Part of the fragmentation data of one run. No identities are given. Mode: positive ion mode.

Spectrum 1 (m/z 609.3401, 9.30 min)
198.858 ... 14; 225.043 ... 13; 234.964 ... 16; 251.155 ... 14; 271.944 ... 10; 339.333 ... 12; 393.776 ... 14; 423.368 ... 9; 441.183 ... 12; 458.941 ... 7; 477.041 ... 9; 515.180 ... 11; 552.333 ... 10; 584.393 ... 12; 603.447 ... 5; 609.338 ... 100

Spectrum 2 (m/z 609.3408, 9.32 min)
177.127 ... 11; 250.154 ... 7; 268.078 ... 9; 268.997 ... 7; 283.262 ... 8; 353.098 ... 7; 373.097 ... 6; 413.278 ... 8; 417.056 ... 8; 486.868 ... 4; 522.235 ... 6; 551.354 ... 8; 558.936 ... 4; 562.231 ... 5; 584.346 ... 4; 589.463 ... 5; 599.169 ... 5; 606.394 ... 3; 607.307 ... 12; 609.337 ... 100

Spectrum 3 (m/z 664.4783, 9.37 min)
203.127 ... 10; 243.082 ... 6; 251.105 ... 9; 251.237 ... 11; 259.239 ... 8; 265.251 ... 10; 273.119 ... 10; 283.952 ... 6; 347.006 ... 5; 372.158 ... 6; 394.248 ... 8; 459.692 ... 7; 461.361 ... 6; 483.021 ... 6; 496.989 ... 6; 503.491 ... 4; 540.437 ... 4; 549.489 ... 39; 549.669 ... 6; 551.502 ... 32; 552.526 ... 9; 560.974 ... 7; 563.501 ... 100; 564.518 ... 27; 566.125 ... 6; 589.016 ... 4; 604.502 ... 5; 626.374 ... 4; 627.040 ... 4; 661.422 ... 6; 661.539 ... 6; 661.569 ... 6; 662.516 ... 6; 662.654 ... 9

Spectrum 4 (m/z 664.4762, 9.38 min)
218.086 ... 14; 225.147 ... 14; 233.175 ... 24; 245.176 ... 20; 251.236 ... 13; 257.263 ... 15; 266.271 ... 13; 272.146 ... 12; 272.196 ... 13; 284.808 ... 18; 310.012 ... 11; 319.204 ... 14; 325.327 ... 14; 351.302 ... 13; 394.251 ... 13; 434.100 ... 12; 434.959 ... 12; 468.923 ... 12; 515.260 ... 13; 525.350 ... 11; 525.429 ... 13; 549.490 ... 41; 550.489 ... 11; 551.513 ... 27; 563.505 ... 100; 564.508 ... 54; 565.513 ... 24; 612.594 ... 13; 631.437 ... 13; 646.662 ... 11; 660.560 ... 12; 661.450 ... 14; 661.490 ... 11; 662.471 ... 14; 662.650 ... 12; 662.713 ... 16

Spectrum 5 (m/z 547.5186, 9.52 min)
193.166 ... 11; 195.126 ... 8; 210.190 ... 100; 211.191 ... 9; 227.211 ... 20; 228.220 ... 11; 291.795 ... 7; 353.167 ... 6; 359.233 ... 5; 441.170 ... 7; 502.339 ... 11; 510.400 ... 4; 513.485 ... 8; 514.478 ... 6; 530.484 ... 12

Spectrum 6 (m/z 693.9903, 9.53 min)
179.175 ... 15; 191.903 ... 12; 205.160 ... 12; 263.235 ... 22; 264.245 ... 15; 291.231 ... 14; 304.204 ... 16; 373.109 ... 14; 393.241 ... 11; 394.236 ... 14; 399.236 ... 14; 436.250 ... 10; 437.218 ... 15; 457.232 ... 17; 481.759 ... 10; 495.916 ... 11; 523.663 ... 13; 533.325 ... 11; 550.442 ... 12; 560.225 ... 18; 574.350 ... 14; 575.501 ... 100; 576.507 ... 55; 577.518 ... 77; 578.515 ... 27; 597.479 ... 72; 598.485 ... 18; 599.498 ... 33; 605.728 ... 13; 628.163 ... 17; 640.415 ... 12; 675.592 ... 12; 691.464 ... 11; 691.510 ... 12; 691.581 ... 11; 692.469 ... 15

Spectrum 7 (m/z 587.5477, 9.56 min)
175.049 ... 7; 268.088 ... 9; 271.108 ... 8; 283.262 ... 14; 337.196 ... 9; 417.060 ... 8; 419.343 ... 10; 428.231 ... 6; 502.931 ... 10; 533.323 ... 8; 561.203 ... 11; 585.382 ... 6; 585.571 ... 12; 587.544 ... 100

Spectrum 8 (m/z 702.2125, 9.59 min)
223.064 ... 24; 224.065 ... 7; 225.044 ... 30; 226.045 ... 3; 227.032 ... 6; 267.000 ... 13; 268.978 ... 6; 281.051 ... 17; 282.049 ... 5; 285.010 ... 41; 286.010 ... 9; 287.009 ... 7; 297.079 ... 4; 299.061 ... 44; 300.063 ... 15; 301.058 ... 10; 303.022 ... 6; 304.014 ... 4; 341.016 ... 16; 342.017 ... 5; 343.011 ... 6; 355.071 ... 100; 356.069 ... 32; 357.066 ... 20; 358.067 ... 4; 359.029 ... 66; 360.029 ... 22; 361.021 ... 9; 362.033 ... 5; 371.103 ... 13; 373.080 ... 12; 429.086 ... 26; 430.085 ... 7; 431.090 ... 6; 590.523 ... 4; 603.531 ... 8

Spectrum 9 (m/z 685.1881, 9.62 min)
207.032 ... 5; 219.208 ... 5; 223.063 ... 28; 225.043 ... 24; 226.046 ... 8; 227.022 ... 10; 227.044 ... 11; 239.091 ... 10; 239.235 ... 8; 268.980 ... 8; 281.051 ... 11; 282.048 ... 6; 285.008 ... 53; 286.011 ... 7; 287.003 ... 8; 299.062 ... 40; 300.062 ... 12; 341.017 ... 35; 342.013 ... 13; 355.072 ... 71; 356.070 ... 26; 357.064 ... 12; 358.069 ... 10; 359.030 ... 100; 360.028 ... 26; 361.028 ... 28; 371.101 ... 13; 372.109 ... 13; 373.089 ... 14; 375.089 ... 5; 415.036 ... 5; 429.085 ... 25; 430.088 ... 10; 431.076 ... 7; 563.505 ... 6; 589.531 ... 12

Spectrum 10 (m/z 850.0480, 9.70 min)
223.062 ... 7; 225.065 ... 10; 285.005 ... 5; 297.087 ... 9; 298.893 ... 5; 299.065 ... 20; 308.944 ... 5; 355.068 ... 35; 355.323 ... 5; 356.077 ... 5; 359.034 ... 5; 359.112 ... 6; 371.103 ... 6; 372.105 ... 8; 415.055 ... 4; 421.985 ... 4; 429.091 ... 9; 504.355 ... 4; 543.048 ... 5; 551.513 ... 5; 552.496 ... 5; 563.506 ... 6; 575.498 ... 8; 577.521 ... 8; 667.441 ... 4; 679.436 ... 4; 683.493 ... 5; 806.414 ... 4; 807.583 ... 5; 808.007 ... 100; 808.086 ... 5; 809.003 ... 17; 809.062 ... 7; 810.010 ... 7; 830.220 ... 7; 846.804 ... 5

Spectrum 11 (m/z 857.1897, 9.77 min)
198.969 ... 24; 214.989 ... 14; 223.061 ... 16; 224.063 ... 42; 226.040 ... 15; 266.998 ... 32; 270.982 ... 18; 273.154 ... 17; 282.052 ... 26; 286.005 ... 19; 287.006 ... 14; 299.061 ... 61; 300.063 ... 30; 302.085 ... 19; 309.042 ... 16; 355.067 ... 93; 356.071 ... 100; 357.081 ... 33; 358.066 ... 44; 359.027 ... 54; 360.028 ... 16; 361.042 ... 30; 373.005 ... 14; 373.112 ... 14; 376.074 ... 19; 395.774 ... 18; 429.089 ... 57; 430.104 ... 15; 431.103 ... 28; 732.462 ... 18; 801.503 ... 16; 809.544 ... 14; 823.325 ... 22; 854.534 ... 18; 854.759 ... 23; 857.186 ... 86

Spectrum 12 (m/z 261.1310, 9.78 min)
184.095 ... 16; 185.113 ... 17; 234.068 ... 7; 235.080 ... 10; 238.876 ... 13; 261.133 ... 100

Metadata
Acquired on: maXis
Sample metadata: method: C18 reversed phase, ESI, maXis Q-TOF; run type: blank
Data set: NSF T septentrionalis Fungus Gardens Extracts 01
